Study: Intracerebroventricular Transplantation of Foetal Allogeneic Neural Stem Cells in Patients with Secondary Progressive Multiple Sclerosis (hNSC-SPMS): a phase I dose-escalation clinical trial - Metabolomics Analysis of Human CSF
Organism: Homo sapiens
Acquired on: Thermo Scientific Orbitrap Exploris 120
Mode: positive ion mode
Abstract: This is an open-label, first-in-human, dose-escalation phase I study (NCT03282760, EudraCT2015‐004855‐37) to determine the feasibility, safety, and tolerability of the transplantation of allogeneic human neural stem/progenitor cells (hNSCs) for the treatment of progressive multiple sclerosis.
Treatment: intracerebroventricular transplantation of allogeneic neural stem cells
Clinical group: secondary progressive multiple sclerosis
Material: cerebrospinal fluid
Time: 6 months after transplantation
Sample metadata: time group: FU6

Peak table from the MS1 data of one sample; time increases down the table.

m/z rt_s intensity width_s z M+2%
136.0619 231 1.3e5 3 - -
150.0142 232 3.8e5 14 - -
132.0037 232 3.1e5 11 - -
594.1583 232 2.6e5 28 - -
125.5296 232 1.9e5 4 - -
369.3517 232 1.0e5 2 - -
132.1020 232 9.7e4 2 - -
173.0301 232 6.1e5 8 - -
249.9390 232 3.0e5 14 - -
149.9880 232 2.9e5 4 - -
237.2212 232 1.4e5 1 - -
195.0876 232 1.2e5 2 - -
249.5929 232 1.7e5 14 - -
132.9753 232 1.2e5 2 - -
300.9205 233 1.4e5 2 - -
83.0377 233 1.4e5 2 - -
737.5086 233 2.3e5 3 3 -
764.2010 233 2.2e5 2 - -
127.9794 233 1.7e5 2 - -
360.3192 233 1.5e5 4 - -
193.9891 233 1.4e5 10 - -
156.9906 233 7.5e5 2 - -
737.7306 234 4.5e5 1 - -
318.8866 234 3.3e5 6 - -
891.3807 234 2.5e5 2 - -
766.9801 234 2.3e5 3 - -
829.6970 234 2.3e5 2 - -
95.0441 234 1.7e5 5 - -
834.9825 234 1.6e5 3 - -
862.4754 234 1.3e5 2 - -
955.1921 234 3.5e5 5 - -
174.9533 234 3.3e5 6 - -
834.9194 234 2.9e5 4 - -
521.1357 234 3.5e5 20 - -
890.4474 234 3.1e5 3 - -
953.9058 234 2.7e5 5 - -
664.0596 234 2.2e5 2 - -
955.3352 234 2.1e5 4 - -
131.9298 234 1.7e5 6 - -
829.8229 234 3.9e5 2 - -
903.2223 234 3.6e5 2 - -
891.7794 234 3.4e5 2 - -
786.7479 235 3.6e5 2 - -
340.2847 235 1.8e5 13 - -
125.5296 235 1.5e5 2 - -
111.0233 235 4.1e5 4 - -
955.2628 235 4.0e5 3 - -
890.5794 235 1.9e5 5 - -
234.6336 235 1.4e5 1 - -
835.7927 235 2.8e5 2 - -
98.0158 235 2.4e5 5 - -
890.3128 235 2.3e5 3 3 -
884.7109 235 1.9e5 2 - -
155.9744 235 1.1e5 2 - -
119.0293 236 4.3e5 2 - -
834.7309 236 3.2e5 2 - -
891.7122 236 2.3e5 4 - -
891.3110 236 1.9e5 4 - -
487.1100 236 1.1e5 10 - -
835.9807 236 4.2e5 2 - -
955.0482 236 3.1e5 6 - -
835.8562 236 2.6e5 5 - -
115.9642 236 5.8e5 3 - -
835.9192 236 3.2e5 2 - -
955.4784 236 2.8e5 4 - -
953.8353 236 2.3e5 3 - -
296.5380 236 2.0e5 6 - -
113.0295 236 1.7e5 12 - -
147.9705 236 1.3e5 2 - -
891.5814 237 3.8e5 1 - -
954.9043 237 2.1e5 2 - -
287.9802 237 1.6e5 13 - -
466.1284 237 1.1e5 2 - -
147.9837 237 1.8e5 13 - -
98.0163 237 2.4e5 2 - -
786.6870 237 2.1e5 3 - -
91.0277 237 1.2e5 2 - -
101.0119 237 1.1e5 2 - -
123.0405 237 1.1e5 9 - -
203.0811 237 2.1e5 21 - -
95.0440 237 1.8e5 4 - -
83.0605 237 1.7e5 9 - -
175.9804 237 1.3e5 4 - -
160.0055 237 1.3e5 10 - -
72.9372 237 1.1e5 6 - -
611.1689 237 1.1e5 7 - -
891.6462 238 2.9e5 3 - -
834.7301 238 2.1e5 1 - -
954.1208 238 1.5e5 3 - -
298.2459 238 9.3e4 4 - -
158.0029 238 7.5e5 18 - -
156.9906 238 5.9e5 4 - -
836.1069 238 2.0e5 3 - -
102.0095 238 1.9e5 13 - -
80.0495 238 1.0e5 2 - -
145.0352 238 3.2e5 29 - -
143.9590 238 1.3e5 4 - -
127.9794 238 1.1e5 9 - -
181.9954 238 1.0e5 5 - -
331.9151 238 1.7e5 7 - -
